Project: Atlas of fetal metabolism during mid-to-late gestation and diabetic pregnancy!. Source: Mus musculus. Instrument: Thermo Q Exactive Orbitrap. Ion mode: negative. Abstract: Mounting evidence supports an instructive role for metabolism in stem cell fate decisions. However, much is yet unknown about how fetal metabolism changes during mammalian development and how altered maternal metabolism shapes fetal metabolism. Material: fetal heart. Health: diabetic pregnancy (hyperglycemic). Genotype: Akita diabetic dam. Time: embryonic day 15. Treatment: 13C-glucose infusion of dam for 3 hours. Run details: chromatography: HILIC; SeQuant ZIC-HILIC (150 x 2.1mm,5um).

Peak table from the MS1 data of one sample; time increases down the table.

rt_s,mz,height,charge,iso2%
433,436.157,4.4e5,1,-
433,247.058,3.7e5,-,-
433,310.114,3.7e5,-,-
433,381.071,3.2e5,1,-
436,381.109,2.2e6,1,-
436,179.055,1.8e6,1,5
436,387.164,8.4e5,1,-
436,310.125,6.2e5,1,-
436,334.080,6.1e5,1,-
436,364.091,5.8e5,1,-
436,143.034,4.0e5,-,-
436,79.956,3.1e5,-,-
436,190.031,2.9e5,-,-
436,359.119,2.9e5,1,-
436,185.075,2.7e5,-,-
439,124.006,1.5e8,-,-
439,130.049,2.4e6,1,-
439,367.104,1.7e6,1,13
439,89.023,1.5e6,1,3
439,101.023,8.8e5,1,-
439,161.044,5.6e5,1,-
439,71.012,5.1e5,1,-
439,128.995,4.8e5,-,-
439,373.124,4.7e5,1,-
439,366.108,4.2e5,-,-
439,211.081,4.1e5,-,-
439,506.123,3.1e5,1,-
439,92.033,2.6e5,-,-
442,304.070,8.9e6,1,4
442,88.039,7.7e6,1,1
442,130.061,4.2e6,1,-
442,310.090,1.2e6,-,-
442,113.023,9.7e5,1,6
442,336.096,7.3e5,1,4
442,505.105,5.5e5,1,9
442,630.119,3.7e5,-,-
442,307.080,3.4e5,1,-
442,124.015,3.1e5,-,-
442,123.998,2.8e5,-,-
442,91.049,2.4e5,-,-
445,123.990,2.1e6,1,4
445,124.001,1.3e6,-,-
445,123.969,7.0e5,-,-
445,123.999,5.2e5,-,-
449,124.006,1.9e8,1,5
449,125.009,4.1e6,-,-
449,125.005,1.3e6,-,-
449,79.955,1.3e6,-,-
452,249.021,1.6e7,1,9
452,124.021,2.3e6,1,5
452,123.992,1.4e6,1,6
452,307.114,6.3e5,1,11
452,125.003,5.5e5,-,-
452,432.128,5.4e5,1,9
452,325.124,4.2e5,1,12
452,288.075,3.5e5,1,-
455,499.050,1.7e6,1,17
455,108.011,1.1e6,-,-
455,624.064,9.0e5,1,24
455,749.079,6.0e5,1,31
455,124.044,5.4e5,-,-
455,874.093,4.4e5,1,33
455,123.987,4.4e5,-,-
455,127.050,3.2e5,-,-
458,145.060,1.3e7,1,4
458,346.055,1.8e6,1,2
458,270.065,1.0e6,1,6
458,383.099,5.4e5,1,-
458,270.076,3.6e5,1,17
458,471.069,3.2e5,1,-
458,123.996,2.6e5,-,-
461,662.100,3.0e6,1,7
461,165.018,2.4e6,1,-
461,131.045,1.6e6,1,-
461,121.028,6.0e5,1,-
461,123.970,4.3e5,-,-
461,787.115,3.8e5,1,11
461,540.052,3.7e5,1,-
464,271.003,5.1e5,-,-
464,320.065,3.0e5,-,-
468,218.066,6.6e5,1,8
468,299.024,2.7e5,-,-
468,661.102,2.5e5,-,-
468,236.077,2.5e5,1,-
471,411.074,1.4e6,1,6
477,146.044,3.2e7,-,-
477,128.034,1.2e6,-,-
477,263.008,3.6e5,-,-
477,579.146,3.4e5,1,8
477,286.108,2.4e5,-,-
480,286.059,5.1e7,1,6
480,292.080,7.2e6,1,4
480,289.069,1.9e6,1,4
480,573.126,1.1e6,1,14
480,306.076,9.6e5,-,-
480,188.055,8.6e5,1,-
480,291.076,5.9e5,-,-
480,231.061,3.3e5,-,-
480,146.024,3.1e5,-,-
480,79.955,2.5e5,-,-
483,214.047,3.9e6,1,1
483,166.017,3.4e6,1,14
483,104.034,5.1e5,1,-
483,286.076,3.9e5,1,-
483,261.072,3.7e5,1,-
483,286.073,3.0e5,1,-
483,286.116,2.4e5,-,-
486,469.125,1.3e6,1,7
486,282.028,4.3e5,1,-
486,308.098,2.6e5,1,18
489,146.044,6.3e7,1,9
489,244.058,8.7e6,1,2
489,96.968,6.1e6,-,-
489,128.034,2.4e6,1,8
489,182.057,1.9e6,1,-
489,102.055,1.2e6,-,-
489,329.111,1.1e6,1,11
489,115.002,4.5e5,-,-
489,110.984,4.3e5,-,-
489,78.958,4.2e5,-,-
489,122.984,4.0e5,-,-
489,166.028,3.9e5,-,-
489,152.010,2.4e5,-,-
489,147.042,2.4e5,1,-
492,146.025,6.3e5,-,-
492,134.046,4.8e5,-,-
492,146.065,3.9e5,-,-
492,174.087,3.9e5,1,-
492,315.080,3.6e5,1,18
496,174.015,3.8e5,1,-
496,168.027,3.2e5,1,12
496,132.012,2.9e5,-,-
499,174.039,4.7e7,1,1
499,130.050,8.2e5,1,41
499,115.002,5.8e5,1,-
499,88.039,5.4e5,1,-
499,160.060,4.7e5,1,-
499,114.018,4.2e5,1,-
499,301.064,4.0e5,1,16
502,132.029,3.3e7,1,6
502,315.095,5.2e5,1,-
505,287.049,7.0e5,-,-
505,366.067,2.7e5,1,-
505,132.024,2.7e5,-,-
505,132.025,2.6e5,-,-
508,154.011,3.2e5,1,7
508,304.043,3.0e5,1,11
511,191.018,9.3e6,1,1
511,129.018,4.0e6,1,1
511,171.005,2.2e6,1,2
511,87.007,5.0e5,-,-
511,558.062,4.1e5,1,-
511,111.007,3.9e5,1,-
511,487.098,3.2e5,1,-
511,165.039,2.9e5,-,-
515,147.028,6.3e6,-,-
515,209.029,4.2e6,-,-
515,363.032,5.9e5,1,4
515,381.043,4.7e5,1,-
518,401.056,1.8e6,1,4
518,419.067,1.5e6,1,39
518,383.046,9.8e5,1,4
518,429.057,2.9e5,1,-
521,323.028,4.1e5,1,6
524,210.028,7.1e6,1,1
524,606.072,6.3e6,1,8
524,298.023,3.8e6,1,4
524,316.033,3.4e6,1,4
524,426.021,3.3e6,1,3
524,302.533,6.7e5,2,-
524,192.017,5.6e5,-,-
524,361.017,4.0e5,1,-
524,232.009,3.7e5,-,-
524,379.027,3.4e5,-,-
527,117.018,2.0e6,1,5
527,148.032,3.9e5,-,-
527,613.138,3.5e5,1,8
527,168.989,3.4e5,-,-
527,133.051,2.7e5,-,-
531,94.979,1.5e6,-,-
531,243.027,2.6e5,-,-
534,351.046,3.2e5,-,-
540,140.010,1.5e7,1,1
540,145.013,3.4e6,1,8
540,281.030,2.8e6,1,3
540,101.023,8.3e5,-,-
540,303.012,5.8e5,-,-
540,347.039,3.8e5,1,6
540,239.033,3.4e5,1,-
540,444.031,3.3e5,-,-
540,161.992,2.7e5,-,-
540,422.049,2.5e5,-,-
544,320.074,4.5e5,-,-
544,193.034,3.3e5,-,-
547,96.968,4.4e6,-,-
547,179.055,2.2e6,1,1
547,237.988,1.9e6,1,-
547,333.058,7.2e5,1,-
547,229.011,6.5e5,1,7
547,259.970,2.9e5,-,-
